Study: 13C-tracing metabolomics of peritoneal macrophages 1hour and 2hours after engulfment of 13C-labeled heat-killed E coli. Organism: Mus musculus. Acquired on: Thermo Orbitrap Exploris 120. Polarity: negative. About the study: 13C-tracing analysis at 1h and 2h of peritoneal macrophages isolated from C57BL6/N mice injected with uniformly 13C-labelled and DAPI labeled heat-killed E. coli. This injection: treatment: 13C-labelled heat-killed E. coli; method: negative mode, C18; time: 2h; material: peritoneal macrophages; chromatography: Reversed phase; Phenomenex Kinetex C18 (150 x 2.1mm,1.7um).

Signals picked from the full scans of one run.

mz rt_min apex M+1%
101.024 2.33 1.3e5 -
135.945 2.33 5.6e5 -
371.317 2.33 3.4e5 -
796.546 2.33 2.1e5 -
307.205 2.33 2.0e5 -
723.477 2.33 1.7e5 -
776.560 2.33 1.7e5 -
716.524 2.33 1.3e5 -
488.270 2.33 1.3e5 -
369.269 2.33 3.8e5 -
165.019 2.33 3.2e5 -
798.560 2.33 2.3e5 -
770.529 2.33 2.1e5 -
378.301 2.33 2.0e5 -
397.333 2.33 1.9e5 -
305.216 2.33 1.6e5 -
134.865 2.33 1.3e5 -
389.246 2.33 1.1e5 -
919.444 2.34 4.2e5 -
91.281 2.34 3.7e5 -
93.949 2.34 2.0e5 -
72.993 2.34 1.9e5 -
709.965 2.34 1.6e5 92
276.054 2.34 1.4e5 -
825.538 2.34 4.2e5 -
734.498 2.34 3.0e5 -
248.582 2.34 2.9e5 -
447.288 2.34 2.1e5 -
93.021 2.34 2.0e5 -
700.484 2.34 1.9e5 -
295.228 2.34 1.7e5 -
411.312 2.34 1.5e5 -
135.042 2.35 1.7e5 -
380.248 2.35 1.6e5 -
171.103 2.35 1.5e5 -
605.406 2.35 1.5e5 -
185.028 2.35 4.2e5 -
311.259 2.35 3.5e5 -
95.392 2.35 2.5e5 -
66.010 2.35 2.3e5 -
723.497 2.35 2.3e5 -
876.582 2.35 2.0e5 -
686.972 2.35 2.0e5 -
367.285 2.36 5.2e5 25
873.574 2.36 4.9e5 38
365.279 2.36 3.9e5 -
383.257 2.36 2.9e5 -
395.317 2.36 2.7e5 -
774.538 2.36 2.7e5 -
389.335 2.36 2.7e5 -
680.973 2.36 2.3e5 -
864.572 2.36 1.3e5 -
403.262 2.36 2.9e5 -
399.312 2.36 2.1e5 -
673.481 2.36 1.4e5 -
97.579 2.36 1.4e5 -
98.171 2.37 5.9e5 -
344.170 2.37 5.0e5 -
722.973 2.37 3.5e5 -
381.241 2.37 2.7e5 -
98.283 2.37 2.6e5 -
478.294 2.37 1.9e5 -
178.067 2.37 1.8e5 -
351.231 2.37 1.7e5 -
255.088 2.37 1.6e5 -
83.025 2.37 1.5e5 -
365.250 2.37 4.0e5 -
672.452 2.37 2.6e5 -
389.283 2.37 2.4e5 -
868.606 2.37 2.2e5 -
774.560 2.37 2.0e5 -
848.650 2.37 2.0e5 -
365.211 2.37 1.6e5 -
90.059 2.37 1.3e5 -
429.214 2.37 6.1e5 -
213.186 2.37 4.8e5 -
335.236 2.37 3.6e5 -
807.502 2.37 3.6e5 -
236.096 2.37 2.8e5 -
867.539 2.37 2.6e5 -
586.363 2.37 1.9e5 -
895.443 2.37 1.8e5 -
685.965 2.37 1.8e5 -
458.261 2.37 1.5e5 -
327.180 2.37 1.5e5 -
88.503 2.38 5.5e5 -
369.268 2.38 4.4e5 -
893.555 2.38 3.3e5 -
673.463 2.38 3.1e5 -
673.563 2.38 3.0e5 -
543.481 2.38 2.7e5 -
447.245 2.38 2.7e5 -
545.264 2.38 1.8e5 -
773.634 2.38 1.7e5 -
724.501 2.38 1.5e5 -
343.177 2.38 4.9e5 -
719.487 2.38 4.5e5 -
743.487 2.38 2.8e5 -
776.559 2.38 1.9e5 -
88.004 2.38 1.7e5 -
503.315 2.38 1.6e5 -
687.981 2.38 1.5e5 -
91.282 2.39 5.6e5 -
698.973 2.39 3.7e5 -
91.394 2.39 2.3e5 -
372.294 2.39 1.8e5 -
343.181 2.39 1.5e5 -
285.083 2.39 1.5e5 -
762.585 2.39 1.2e5 -
447.236 2.39 4.8e5 -
402.142 2.39 2.9e5 -
725.494 2.39 2.3e5 -
91.317 2.39 2.1e5 -
180.034 2.39 2.1e5 -
435.288 2.39 2.0e5 -
128.035 2.39 1.9e5 -
377.283 2.39 1.8e5 -
71.014 2.39 1.5e5 -
470.287 2.39 1.4e5 -
85.294 2.39 1.1e5 -
700.987 2.39 9.4e4 -
722.471 2.40 3.0e5 -
379.286 2.40 2.6e5 -
301.166 2.40 2.1e5 -
519.258 2.40 1.8e5 -
338.237 2.40 1.4e5 -
337.143 2.40 3.2e5 -
251.096 2.40 3.0e5 -
685.462 2.40 2.8e5 -
425.327 2.40 1.9e5 -
82.834 2.40 1.7e5 -
404.292 2.40 1.7e5 -
411.348 2.41 3.6e5 -
269.212 2.41 2.9e5 -
713.492 2.41 2.1e5 -
110.976 2.41 2.0e5 -
818.548 2.41 1.3e5 -
701.538 2.41 1.2e5 -
284.268 2.41 1.2e5 -
202.970 2.41 9.8e4 -
87.009 2.41 2.8e5 -
307.200 2.41 9.5e4 -
84.009 2.42 4.7e5 -
699.980 2.42 3.0e5 -
612.386 2.42 2.0e5 -
160.937 2.42 1.5e5 -
761.559 2.42 1.3e5 -
447.324 2.42 1.1e5 -
101.024 2.42 2.1e5 -
417.278 2.42 2.0e5 -
325.275 2.42 1.8e5 -
121.030 2.42 1.5e5 -
369.301 2.42 5.5e5 -
491.191 2.42 5.2e5 -
871.443 2.42 5.0e5 -
503.209 2.42 4.3e5 -
493.188 2.42 3.2e5 -
565.245 2.42 3.1e5 -
459.255 2.42 2.9e5 -
793.503 2.42 2.7e5 -
686.470 2.42 2.4e5 49
791.542 2.42 2.0e5 -
390.330 2.42 1.9e5 -
525.375 2.42 1.8e5 -
448.239 2.42 1.8e5 -
161.022 2.42 1.7e5 -
91.816 2.42 1.2e5 -
457.258 2.43 5.6e5 -
671.950 2.43 4.4e5 51
483.041 2.43 3.1e5 -
91.317 2.43 3.0e5 -
593.873 2.43 2.9e5 -
408.268 2.43 2.5e5 -
225.186 2.43 2.3e5 -
365.284 2.43 2.1e5 -
732.439 2.43 1.7e5 -
449.304 2.43 1.4e5 -
171.103 2.43 1.1e5 -
680.973 2.43 3.0e5 -
687.478 2.43 2.3e5 -
711.478 2.43 2.3e5 112
433.310 2.43 1.9e5 -
146.997 2.43 1.9e5 -
674.467 2.43 1.5e5 -
752.559 2.43 1.2e5 -
660.381 2.43 9.9e4 -
91.282 2.44 3.9e5 -
431.293 2.44 3.0e5 -
722.973 2.44 2.1e5 -
91.394 2.44 1.8e5 -
685.964 2.44 1.7e5 -
389.340 2.44 1.2e5 -
312.172 2.44 4.2e5 -
291.200 2.44 3.9e5 -
299.202 2.44 2.6e5 -
341.160 2.44 1.6e5 -
612.331 2.44 1.2e5 -
160.937 2.44 1.1e5 -
277.184 2.45 5.7e5 -
437.246 2.45 4.2e5 -
402.143 2.45 2.4e5 -
823.582 2.45 1.4e5 -
648.308 2.45 1.1e5 -
83.025 2.45 5.8e5 -
665.316 2.45 1.9e5 -
895.570 2.46 2.5e5 -
398.258 2.46 2.3e5 -
68.996 2.46 1.8e5 -
461.291 2.46 1.7e5 -
522.222 2.46 1.6e5 -
305.190 2.46 1.2e5 -
773.633 2.46 1.0e5 -
399.252 2.46 4.1e5 -
488.271 2.46 2.3e5 -
463.303 2.46 2.2e5 -
305.204 2.46 1.2e5 -
586.532 2.46 1.2e5 -
366.218 2.46 3.3e5 -
405.286 2.46 1.7e5 -
128.035 2.46 1.4e5 -
681.475 2.46 1.3e5 -
125.900 2.46 1.2e5 -
136.899 2.46 1.1e5 -
784.514 2.46 9.1e4 -
365.278 2.47 4.6e5 -
523.341 2.47 1.8e5 -
420.153 2.47 1.7e5 -
88.615 2.47 1.7e5 -
462.299 2.47 6.2e5 -
505.206 2.47 3.0e5 -
408.269 2.47 2.7e5 -
509.337 2.47 2.4e5 -
516.284 2.47 2.3e5 -
227.202 2.47 2.3e5 -
587.356 2.47 2.0e5 -
901.603 2.47 1.8e5 -
413.231 2.47 1.7e5 -
872.694 2.47 1.5e5 -
724.485 2.47 1.5e5 -
185.075 2.47 1.4e5 -
845.566 2.47 1.4e5 -
700.988 2.47 1.3e5 -
716.523 2.47 1.3e5 -
525.201 2.48 6.3e5 -
301.217 2.48 2.7e5 -
521.387 2.48 2.0e5 -
822.578 2.48 2.0e5 -
338.237 2.48 1.7e5 -
516.390 2.48 1.7e5 -
458.261 2.48 1.6e5 -
521.397 2.48 1.4e5 -
127.341 2.48 1.4e5 -
351.231 2.48 1.2e5 -
112.015 2.48 9.2e4 -
337.275 2.48 4.5e5 -
684.455 2.48 3.4e5 -
455.278 2.48 2.7e5 -
285.244 2.48 2.2e5 -
298.156 2.48 2.0e5 -
739.534 2.48 1.6e5 -
688.492 2.48 1.5e5 -
763.533 2.48 1.1e5 -
759.519 2.49 4.1e5 -
383.317 2.49 2.4e5 -
723.477 2.49 2.1e5 -
846.622 2.49 1.6e5 -
846.559 2.49 1.6e5 -
780.570 2.49 1.6e5 -
751.587 2.49 1.4e5 -
459.325 2.49 1.2e5 -
845.636 2.49 1.1e5 -
914.581 2.49 1.1e5 -
864.591 2.49 2.6e5 -
551.363 2.49 2.1e5 -
775.545 2.49 1.7e5 -
331.284 2.49 1.6e5 -
372.294 2.49 1.5e5 -
160.937 2.49 1.2e5 -
149.995 2.49 1.1e5 -
213.186 2.50 5.9e5 -
684.957 2.50 2.9e5 -
94.981 2.50 2.6e5 -
134.865 2.50 1.6e5 -
816.532 2.50 8.3e4 -
543.482 2.50 3.8e5 -
497.093 2.50 3.7e5 -
293.180 2.50 2.9e5 -
239.060 2.50 2.0e5 -
101.024 2.50 2.0e5 -
752.558 2.50 1.9e5 -
669.298 2.50 1.8e5 -
492.192 2.50 1.7e5 -
284.268 2.50 1.5e5 -
849.645 2.50 1.5e5 -
404.140 2.50 1.2e5 -
409.262 2.50 1.1e5 -
821.565 2.50 1.0e5 -
97.579 2.50 9.5e4 -
712.486 2.51 3.0e5 -
698.973 2.51 2.3e5 -
499.090 2.51 1.9e5 -
804.575 2.51 1.6e5 -
173.046 2.51 1.0e5 -
369.269 2.51 5.9e5 -
575.175 2.51 3.0e5 -
387.294 2.51 1.6e5 -
80.917 2.51 6.4e5 -
776.576 2.51 5.1e5 30
551.130 2.51 3.6e5 42
673.965 2.51 2.0e5 -
389.335 2.51 1.4e5 -
693.475 2.51 1.4e5 -
721.565 2.51 1.3e5 -
91.506 2.52 5.1e5 -
844.563 2.52 2.7e5 -
723.572 2.52 2.4e5 -
91.618 2.52 2.3e5 -
775.570 2.52 2.0e5 -
744.554 2.52 1.7e5 -
369.241 2.52 1.3e5 -
375.268 2.52 5.1e5 38
99.926 2.52 3.2e5 -
187.098 2.52 1.7e5 -
169.834 2.52 1.3e5 -
341.306 2.53 1.9e5 -
774.565 2.53 1.9e5 -
83.025 2.53 1.6e5 -
785.534 2.53 1.6e5 -
685.964 2.53 1.4e5 -
719.487 2.53 6.4e5 52
443.293 2.53 2.3e5 -
426.188 2.53 2.2e5 -
903.611 2.53 1.6e5 -
445.309 2.53 1.4e5 -
686.972 2.53 1.3e5 -
121.029 2.53 1.3e5 -
129.056 2.53 1.1e5 -
98.618 2.54 3.9e5 -
221.390 2.54 2.6e5 -
407.317 2.54 2.3e5 -
711.478 2.54 1.3e5 -
221.640 2.54 1.2e5 -
256.236 2.54 1.1e5 -
430.215 2.54 1.1e5 -
326.188 2.54 4.4e5 -
537.383 2.54 3.7e5 -
509.386 2.54 2.4e5 -
80.002 2.54 1.8e5 -
365.290 2.54 1.5e5 -
704.568 2.54 1.5e5 -
97.579 2.54 9.2e4 -
201.957 2.55 4.8e5 -
146.997 2.55 2.4e5 -
402.142 2.55 2.0e5 -
739.535 2.55 1.4e5 -
778.558 2.55 1.1e5 -
849.565 2.55 5.2e5 61
475.320 2.55 1.6e5 -
248.973 2.55 1.6e5 -
299.259 2.55 1.6e5 -
540.330 2.55 1.2e5 -
389.247 2.55 5.9e5 -
391.244 2.55 2.2e5 -
681.551 2.55 1.8e5 -
757.524 2.55 1.6e5 -
338.237 2.55 1.1e5 -
657.529 2.56 5.4e5 48
365.207 2.56 4.2e5 -
517.261 2.56 3.4e5 28
413.291 2.56 1.7e5 -
171.103 2.56 1.6e5 -
161.022 2.56 1.6e5 -
112.999 2.56 1.5e5 -
713.491 2.56 1.3e5 -
681.475 2.56 9.2e4 -
97.328 2.56 2.8e5 -
721.503 2.56 2.5e5 -
700.484 2.56 1.9e5 -
160.868 2.56 1.8e5 -
724.485 2.56 1.8e5 -
629.368 2.56 1.5e5 -
305.216 2.56 1.4e5 -
443.268 2.56 1.3e5 -
405.305 2.56 1.2e5 -
365.284 2.57 3.3e5 -
389.274 2.57 1.8e5 -
711.980 2.57 1.7e5 -
351.290 2.57 1.5e5 -
125.900 2.57 1.3e5 -
521.398 2.57 1.1e5 -
780.568 2.57 1.1e5 -
241.073 2.57 2.6e5 -
761.559 2.57 2.0e5 -
393.313 2.57 1.7e5 -
135.043 2.57 1.5e5 -
413.364 2.58 1.8e5 -
504.211 2.58 1.5e5 -
390.329 2.58 1.5e5 -
522.222 2.58 1.3e5 -
660.381 2.58 1.3e5 -
